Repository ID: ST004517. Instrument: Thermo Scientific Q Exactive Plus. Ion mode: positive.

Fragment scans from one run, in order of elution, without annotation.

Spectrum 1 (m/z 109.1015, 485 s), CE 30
56.2327:887 59.8932:999 77.0265:981 83.3972:884

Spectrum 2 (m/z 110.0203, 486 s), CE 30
51.5894:320 55.5185:338 55.7316:320 67.0213:330 69.4651:999 94.4846:346 97.4278:526

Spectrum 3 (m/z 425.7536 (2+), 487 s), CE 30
67.0162:54 73.0292:72 73.0655:37 87.0444:126 89.0600:999 90.0635:89 103.0396:26 131.0708:27 133.0862:536 134.0893:40 144.0778:46 166.0908:117 175.0967:44 177.1127:159 188.1037:154 210.1174:144 210.6192:27 221.1388:48 232.1305:102 232.6320:30 254.1435:69 276.1559:35 283.1760:49 408.2563:90 416.7697:27 417.2395:258 417.7399:83 525.2916:59 569.3161:112 613.3427:211 614.3460:48 657.3678:226 658.3710:75 701.3964:168 702.4009:62 745.4212:36

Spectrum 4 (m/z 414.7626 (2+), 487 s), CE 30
58.0420:38 73.0290:155 73.0654:25 80.0549:126 87.0443:135 89.0600:999 90.0632:32 102.0677:115 103.0392:52 124.0809:64 131.0705:29 133.0861:552 134.0894:25 146.0940:23 155.0994:73 164.1048:20 177.1125:257 199.1257:109 199.6271:21 221.1389:153 221.6409:21 243.1520:59 265.1653:27 406.2495:82 406.7520:31 591.3594:27

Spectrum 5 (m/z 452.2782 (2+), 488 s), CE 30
68.1262:54 68.1300:156 73.0290:179 73.0657:43 80.0550:62 87.0443:712 89.0600:999 90.0629:43 97.4246:82 102.0680:116 103.0391:652 103.0756:58 109.0577:70 129.0551:50 131.0709:103 133.0861:585 147.0657:85 151.5847:36 153.0837:35 155.0995:39 175.0970:50 177.1125:198 199.1259:86 221.1394:120 229.6527:53 243.1517:83 251.6650:83 404.2339:132 404.7372:51 412.7492:75 413.2451:48 426.2473:85 435.2560:97 435.7574:45 443.7644:86 444.2679:49

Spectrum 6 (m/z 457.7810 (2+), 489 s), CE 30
67.9806:118 69.0342:30 73.0291:117 73.0654:24 80.0550:50 86.0969:33 87.0444:999 88.0476:33 89.0600:669 90.0633:37 97.4256:59 101.0601:92 102.0678:25 103.0393:61 107.0706:27 113.0602:52 117.0912:49 131.0704:91 133.0863:365 155.0998:21 157.0860:24 175.0972:40 177.1127:152 180.1026:68 181.1047:21 199.1255:46 219.1232:24 221.1393:71 228.6449:40 283.1760:69 301.1558:31 303.1702:25 353.2201:22 441.2329:35 694.4228:20 772.3793:22

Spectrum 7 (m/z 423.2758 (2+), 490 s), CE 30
73.0291:135 73.0654:28 80.0549:115 87.0444:125 89.0600:999 90.0632:45 102.0678:93 103.0391:40 107.0707:23 124.0810:50 131.0705:26 133.0862:528 134.0896:30 146.0940:22 155.0993:44 177.1125:206 199.1256:77 207.6388:26 221.1391:138 221.6411:22 229.6522:28 243.1521:78 251.6655:24 265.1653:36 283.1758:21 406.2492:271 406.7509:105 414.7622:79 415.2635:44 547.3331:27 591.3607:27

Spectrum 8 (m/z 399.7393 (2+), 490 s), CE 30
57.0707:56 59.0499:197 68.4641:70 68.4678:69 71.0864:86 73.0291:312 80.0550:96 87.0444:426 89.0600:999 90.0635:84 97.4240:80 101.0601:57 101.6358:37 102.0680:106 103.0391:788 103.0755:108 107.0708:46 111.0445:63 129.0557:67 131.0707:73 133.0862:535 147.0657:219 147.1019:57 155.0995:73 177.1124:214 191.0922:53 199.1261:97 221.1391:137 228.1278:38 243.1525:57 255.1963:71 277.1442:50 278.1475:91 594.3621:39 688.0690:38 772.4626:48

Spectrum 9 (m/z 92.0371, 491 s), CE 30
52.0190:656 59.9309:404 76.1085:309 89.0023:999

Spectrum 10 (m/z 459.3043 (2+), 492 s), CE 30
73.0291:81 80.0550:34 85.0289:110 86.0967:28 87.0444:435 89.0600:999 90.0634:47 103.0392:305 103.0759:28 104.0427:28 107.0702:29 117.0917:31 124.0754:96 131.0703:91 133.0862:576 134.0895:30 135.1171:35 144.1029:27 147.0655:32 157.0614:71 177.1128:197 180.1023:870 181.1056:54 199.1265:33 221.1391:67 235.1176:31 290.1018:37 303.1710:600 304.1743:70 334.1403:33 428.2630:32 441.7543:31 450.7910:63 855.5154:67 872.5480:159 873.5453:65

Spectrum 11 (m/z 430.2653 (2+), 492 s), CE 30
73.0290:136 73.0654:38 80.0549:94 87.0443:362 89.0600:999 90.0632:39 102.0677:99 103.0391:670 103.0755:57 109.0574:39 124.0809:55 131.0705:87 133.0861:569 134.0894:33 146.0939:30 147.0656:54 155.0994:40 175.0968:33 177.1124:194 191.0917:39 199.1257:65 206.1156:32 221.1391:114 228.1286:34 229.6521:36 235.1183:33 243.1519:57 250.1420:35 251.6652:29 265.1649:36 272.1551:29 384.2368:37 413.2391:176 413.7406:72 421.7521:111 422.2535:56

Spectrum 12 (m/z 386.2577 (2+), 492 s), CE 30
58.0422:47 59.0499:82 65.7747:27 70.7836:27 73.0291:242 73.0653:25 80.0550:199 87.0443:167 89.0600:999 90.0636:37 102.0678:188 102.0734:29 124.0810:144 131.0704:49 133.0862:595 134.0902:29 146.0939:36 149.0230:28 155.0996:92 177.1124:344 193.0499:229 199.1258:164 221.1389:242 243.1522:182 243.6542:34 265.1648:52 340.2102:360 340.7111:94 369.2305:402 369.7312:67 377.7456:44 436.2647:26 503.3049:32 547.3366:29 580.8112:31 657.2014:26

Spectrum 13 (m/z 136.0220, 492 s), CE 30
70.6249:425 74.4332:496 122.7170:414 136.0221:999

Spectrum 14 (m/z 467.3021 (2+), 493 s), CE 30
68.2377:90 73.0289:118 73.0654:24 80.0547:103 87.0443:266 88.0475:33 89.0599:999 90.0633:41 97.4227:43 102.0678:80 103.0391:84 110.0716:97 113.0600:27 117.0914:30 124.0808:41 131.0706:61 133.0861:606 134.0898:37 155.0994:59 156.0772:135 177.1123:231 199.1260:66 207.6392:27 221.1389:143 229.6515:49 243.1527:65 251.6659:37 413.3109:28 428.2626:155 428.7621:92 436.7756:126 437.2774:75 450.2742:71 458.7890:51 459.2898:42 772.4297:33

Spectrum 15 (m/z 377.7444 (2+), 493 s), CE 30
58.0420:49 59.0498:64 73.0289:262 73.0653:37 80.0548:184 87.0443:152 89.0599:999 97.4270:28 102.0679:138 103.0392:27 116.5021:25 119.0027:25 124.0808:67 131.0705:27 133.0861:546 140.7609:24 146.0942:68 146.9586:23 155.0992:65 164.1055:36 177.1122:293 180.9638:23 199.1250:176 199.6271:55 221.1389:184 221.6403:38 225.8084:27 243.1518:75 263.0618:23 283.1745:43 294.3893:24 340.2098:74 340.7117:38 369.2311:50 415.2560:34 620.7772:26

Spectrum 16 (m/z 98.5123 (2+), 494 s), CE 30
53.0394:69 53.1954:50 55.0551:54 57.7554:54 57.9355:144 68.0825:307 70.0659:103 71.0498:61 72.9379:125 77.3801:63 79.0545:339 81.0703:999 87.0043:194 90.9478:101 113.9641:239 116.9963:64 131.9748:85 139.3622:57 162.0600:58

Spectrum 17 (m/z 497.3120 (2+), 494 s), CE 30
73.0289:105 73.0654:26 80.0550:65 87.0443:999 89.0600:648 90.0633:32 97.4215:35 97.4271:37 102.0679:50 103.0394:32 113.0601:38 117.0914:39 131.0703:132 133.0862:398 157.0865:28 165.0916:67 175.0972:55 177.1122:167 199.1257:25 206.6311:38 219.1234:33 221.1395:39 228.6446:97 229.1473:28 229.6523:60 243.1526:30 250.6575:57 251.1595:25 251.6661:34 272.6698:40 294.6834:34 470.7899:38 479.7968:156 480.2964:81 497.3152:29 652.4111:27

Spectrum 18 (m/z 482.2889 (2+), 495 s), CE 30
80.0553:45 87.0443:999 88.0480:49 89.0599:464 90.0632:37 91.2286:41 97.4230:164 97.7810:39 102.0677:53 103.0392:437 103.0754:50 113.0599:48 117.0909:44 131.0710:85 133.0859:322 137.0598:54 144.0445:53 153.3439:33 175.0976:48 177.1129:124 191.0907:40 200.2488:40 223.1896:46 228.6449:47 239.6745:39 240.3610:31 250.6568:34 334.8475:40 351.3034:40 377.2172:38 455.7648:43 464.7722:106 482.2942:99 613.5799:40 908.9670:43

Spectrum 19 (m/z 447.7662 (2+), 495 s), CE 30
67.9491:50 67.9532:88 73.0290:40 73.0655:41 87.0443:135 89.0599:999 90.0633:70 97.4237:62 99.5599:42 133.0862:487 134.0897:51 149.0234:50 166.0901:90 177.1128:196 188.1036:140 210.1166:124 210.6188:46 221.1378:37 232.1300:100 254.1429:90 276.1580:46 287.0557:134 430.2683:87 438.7824:37 439.2534:282 439.7532:113 525.2885:38 569.3151:78 613.3391:141 614.3453:55 657.3663:222 658.3737:53 701.3931:198 702.3972:73 745.4220:133 746.4235:36

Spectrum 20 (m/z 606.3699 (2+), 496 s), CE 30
87.0443:999 89.0599:345 97.4272:35 103.0391:54 131.0707:48 133.0861:240 175.0602:45 175.0969:22 177.1128:82 195.1229:22 219.1236:34 343.1253:31 343.1660:408 464.2179:47 589.3469:243 590.3424:43 597.8594:30 606.3743:347 755.1071:20

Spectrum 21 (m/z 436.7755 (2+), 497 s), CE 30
73.0290:149 73.0654:30 80.0548:116 87.0443:195 89.0599:999 90.0632:40 102.0677:95 103.0391:151 107.0704:23 117.0911:20 124.0808:45 131.0704:46 133.0860:587 134.0894:25 146.0940:24 155.0992:61 175.0966:24 177.1124:240 199.1255:123 199.6272:28 221.1388:165 243.1520:72 243.6534:20 265.1649:33 283.1760:23 419.7358:22 428.2621:66 428.7668:28 635.3849:24

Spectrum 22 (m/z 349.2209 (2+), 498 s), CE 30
58.0422:54 59.0502:66 60.7010:42 73.0290:999 80.0550:111 84.6970:42 87.0446:75 87.9057:42 89.0599:963 95.0863:52 97.4242:292 102.0680:118 117.0549:97 117.0914:52 120.0817:46 133.0861:539 155.0995:86 157.6909:42 177.1124:357 199.1258:139 199.6283:67 221.1392:155 221.2738:46 223.2899:43 235.4657:50 243.1513:74 274.1718:55 284.3939:49 305.2123:118 318.1972:819 318.6982:210 459.2825:95 460.2835:56 476.3109:58 503.3084:77 611.5541:47

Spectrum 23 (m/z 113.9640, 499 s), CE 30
68.1912:999 68.1953:950 84.9085:249 91.5272:272 96.6519:297 97.4240:962

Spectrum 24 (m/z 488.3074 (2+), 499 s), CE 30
73.0290:852 80.0551:83 86.0968:36 87.0443:981 88.0761:27 89.0599:999 101.0599:817 103.0391:262 107.0702:32 117.0913:71 124.0811:28 131.0702:139 133.0861:643 147.0656:32 175.0970:46 175.1334:26 177.1124:232 199.1262:36 205.1070:35 221.1379:52 227.9280:31 229.3119:27 283.1753:35 297.1544:53 397.3295:28 413.2394:100 415.2527:81 443.2499:76 471.2076:42 471.2807:277 479.7932:36 488.3090:134 529.3233:33 560.5886:27 627.3046:26 964.2981:30

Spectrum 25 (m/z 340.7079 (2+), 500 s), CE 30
58.0422:42 59.0500:34 68.4789:51 73.0291:999 73.0657:30 74.0326:28 80.0550:133 87.0444:74 89.0600:957 90.0635:39 97.4231:31 101.0603:65 102.0679:113 107.0708:36 111.0734:34 117.0548:63 124.0811:42 131.0707:30 133.0862:548 146.0943:31 155.0995:75 155.6010:21 164.1050:23 177.1125:246 194.0537:23 199.1258:82 205.1071:33 221.1393:100 243.1529:22 283.1771:31 318.1965:79 318.6995:23 415.2540:40 459.2813:46 503.3093:36

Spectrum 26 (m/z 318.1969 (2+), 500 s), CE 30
58.0420:80 68.8747:54 73.0291:260 80.0550:191 87.0443:81 89.0600:999 90.0636:31 97.4260:30 102.0677:122 107.0708:27 124.0813:64 130.0866:27 133.0862:507 146.0945:24 155.0997:77 159.0918:33 177.1126:166 221.1388:34 283.1769:24 301.1555:40

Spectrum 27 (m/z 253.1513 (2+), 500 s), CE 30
55.0550:69 57.0706:93 60.0815:261 67.0549:211 69.0706:232 76.0223:113 81.0703:223 83.0860:75 85.0288:999 86.9905:81 95.0856:310 98.9844:445 99.0447:57 103.0396:58 105.0007:81 107.0856:82 109.1016:264 121.1016:109 122.0273:308 144.1023:114 148.5968:73 155.6047:468 156.1064:75 157.0508:56 162.1125:62 162.6127:535 163.1136:114 183.6362:444 184.1376:129 223.1695:87 235.1340:75 258.1703:128 260.1496:136 272.1866:95 384.2733:314 385.2825:56

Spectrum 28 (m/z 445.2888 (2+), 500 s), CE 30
68.2082:29 73.0290:149 73.0654:35 80.0549:135 87.0443:173 89.0599:999 90.0632:60 91.0580:23 102.0676:112 103.0391:135 104.0425:21 107.0703:27 111.0731:22 124.0808:54 130.0864:22 131.0705:39 133.0861:558 134.0894:47 146.0941:21 155.0990:44 177.1124:214 178.1153:23 199.1257:81 207.6380:23 221.1389:106 221.6408:28 229.6524:42 243.1522:77 251.6655:26 265.1646:39 283.1758:25 359.0291:20 428.2624:203 428.7644:105 436.7767:105 437.2762:47

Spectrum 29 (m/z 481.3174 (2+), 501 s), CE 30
71.0494:22 73.0289:78 73.0656:36 80.0548:39 87.0443:410 89.0599:999 90.0634:31 102.0679:45 103.0392:191 103.0753:26 113.0605:23 124.0809:25 131.0708:68 133.0861:493 134.0895:27 147.0653:35 175.0973:33 177.1125:165 221.1391:58 235.1190:21 239.1479:23 243.1529:34 283.1725:25 463.7640:21 464.2602:24 472.8064:79 473.3082:23 481.3188:22 768.1387:23 899.5374:58 916.5668:137 917.5800:75

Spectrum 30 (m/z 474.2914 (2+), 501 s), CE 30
70.0657:132 73.0290:134 73.0655:41 80.0550:69 87.0443:479 88.0759:39 89.0599:999 90.0632:32 97.4249:55 102.0676:90 103.0391:557 103.0755:57 109.0573:33 120.0810:33 124.0810:36 129.0546:42 131.0704:110 133.0861:543 147.0654:94 153.0840:37 177.1121:203 191.0914:47 199.1255:58 207.6387:35 221.1392:102 229.1551:287 229.6523:41 243.1514:76 273.6783:38 435.2511:38 448.2608:94 448.7603:46 456.7733:101 457.2697:71 465.7782:56 466.2795:38

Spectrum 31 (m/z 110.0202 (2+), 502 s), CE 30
62.3102:137 64.5910:148 68.1405:999 68.1444:321 73.9253:158 91.5967:184 97.4224:343 159.5406:157

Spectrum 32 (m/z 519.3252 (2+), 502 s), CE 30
73.0290:127 73.0655:40 80.0549:84 87.0444:999 88.0476:26 89.0600:818 90.0634:48 102.0679:47 103.0392:32 107.0708:25 113.0600:53 117.0914:56 124.0809:32 131.0703:75 133.0862:460 134.0896:26 146.0942:28 167.0552:28 175.0969:47 177.1127:161 199.1254:27 206.6315:37 221.1388:82 228.6445:65 229.6532:51 250.6572:120 251.6643:43 272.6696:81 273.6789:40 299.0627:73 328.2053:44 386.2470:35 493.2995:54 501.8083:122 502.3235:104 738.4453:37

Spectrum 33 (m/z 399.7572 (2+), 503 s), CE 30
58.0422:36 59.0499:395 71.0863:71 73.0290:264 73.0656:42 80.0549:142 85.1014:51 87.0444:186 89.0599:999 97.4226:102 101.0600:39 102.0678:184 103.0395:47 107.0709:30 111.0445:42 117.0912:173 124.0810:135 129.0547:62 133.0862:561 146.0940:58 147.0654:54 151.0967:45 155.0995:114 164.1042:37 175.1333:57 177.1124:310 177.6147:32 199.1254:173 209.1395:32 221.1388:293 229.6532:31 243.1515:88 255.1948:50 265.1636:31 362.2230:68 383.2646:185

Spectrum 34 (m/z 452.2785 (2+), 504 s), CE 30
73.0291:165 73.0654:37 80.0549:149 87.0444:337 89.0600:999 90.0633:48 102.0677:119 103.0392:856 103.0755:95 104.0425:30 107.0705:30 117.0912:29 124.0810:65 131.0704:80 133.0862:586 134.0897:44 146.0940:31 147.0655:61 155.0994:38 175.0967:29 177.1125:229 191.0919:33 199.1256:73 207.6388:30 221.1391:135 229.6521:53 235.1182:43 236.6418:39 243.1520:77 251.6654:61 265.1648:42 273.6787:30 435.2525:101 435.7531:42 443.7653:171 444.2676:75

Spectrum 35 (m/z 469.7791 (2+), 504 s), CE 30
67.9669:72 67.9711:80 73.0294:49 87.0445:142 89.0600:999 90.0633:82 97.4211:39 97.4278:54 99.5601:50 133.0863:530 134.0895:56 144.0775:72 166.0905:70 177.1127:202 188.1033:130 210.1164:116 221.1400:50 232.1301:149 232.6320:50 254.1430:107 254.6450:40 276.1564:70 452.2832:67 460.7888:72 461.2673:281 461.7697:160 569.3148:63 613.3416:92 657.3668:134 658.3719:67 701.3942:162 702.3942:80 745.4159:176 746.4270:56 789.4492:135 790.4487:44

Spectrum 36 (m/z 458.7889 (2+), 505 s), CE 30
73.0290:144 73.0654:33 80.0549:111 87.0443:191 89.0599:999 90.0632:35 102.0677:95 103.0391:139 124.0810:47 131.0704:36 133.0861:573 134.0895:30 155.0993:45 175.0970:25 177.1124:245 199.1256:113 221.1389:153 221.6411:23 229.6522:23 243.1519:60 265.1649:27 283.1765:22 441.7500:21 450.2762:46 450.7777:29 635.3866:21

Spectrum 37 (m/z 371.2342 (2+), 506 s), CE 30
59.0499:44 68.2865:95 71.0863:40 73.0290:957 73.0654:27 74.0324:29 80.0549:109 87.0446:96 89.0599:999 90.0630:29 91.0574:125 97.4237:50 101.0599:137 102.0681:43 111.0441:67 129.0548:87 130.0867:28 133.0862:459 134.0897:34 147.0654:147 155.0999:31 177.1128:194 199.1256:63 221.1393:106 243.1517:35 243.6530:29 265.1648:48 285.0113:43 340.2096:485 340.7107:106 348.7229:43 354.2230:45 355.0713:66 362.7199:42 403.3682:29 459.2837:31

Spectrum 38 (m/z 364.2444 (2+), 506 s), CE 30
59.0498:821 61.5368:63 67.9858:558 73.0290:179 80.0548:82 87.0444:106 89.0599:999 90.0632:67 97.4243:276 103.0756:746 118.5374:69 133.0860:519 138.5607:68 147.1022:183 177.1123:254 177.1799:61 179.7818:66 194.3754:60 221.1393:128 340.7542:72 347.2176:80 355.7318:298 490.3208:119 563.3712:77

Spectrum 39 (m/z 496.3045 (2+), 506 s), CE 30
73.0290:125 73.0655:43 80.0551:92 87.0443:592 89.0600:999 102.0679:58 103.0392:599 103.0755:45 109.0574:49 124.0813:55 129.0549:43 131.0708:115 133.0862:577 134.0898:48 147.0658:81 175.0966:39 177.1127:236 191.0920:46 199.1257:59 221.1397:101 229.6530:83 235.1177:50 243.1529:56 251.6649:68 265.1660:45 273.6795:49 448.2607:67 448.7637:44 456.7741:68 457.2742:59 470.2733:52 478.7870:70 479.2834:65 479.7903:45 487.7976:99 488.2961:42

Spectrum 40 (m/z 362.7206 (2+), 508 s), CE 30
58.0422:27 59.0500:21 63.8583:23 68.0139:51 68.0180:77 73.0291:999 73.0656:30 80.0550:85 87.0444:102 89.0600:975 90.0633:25 97.4225:33 102.0680:93 107.0707:28 117.0548:39 124.0810:74 133.0862:488 134.0896:28 146.0943:36 155.0990:84 177.1127:236 199.1252:119 205.1084:41 221.1390:141 243.1529:75 340.2099:141 459.2772:26 503.3070:40 547.3330:27
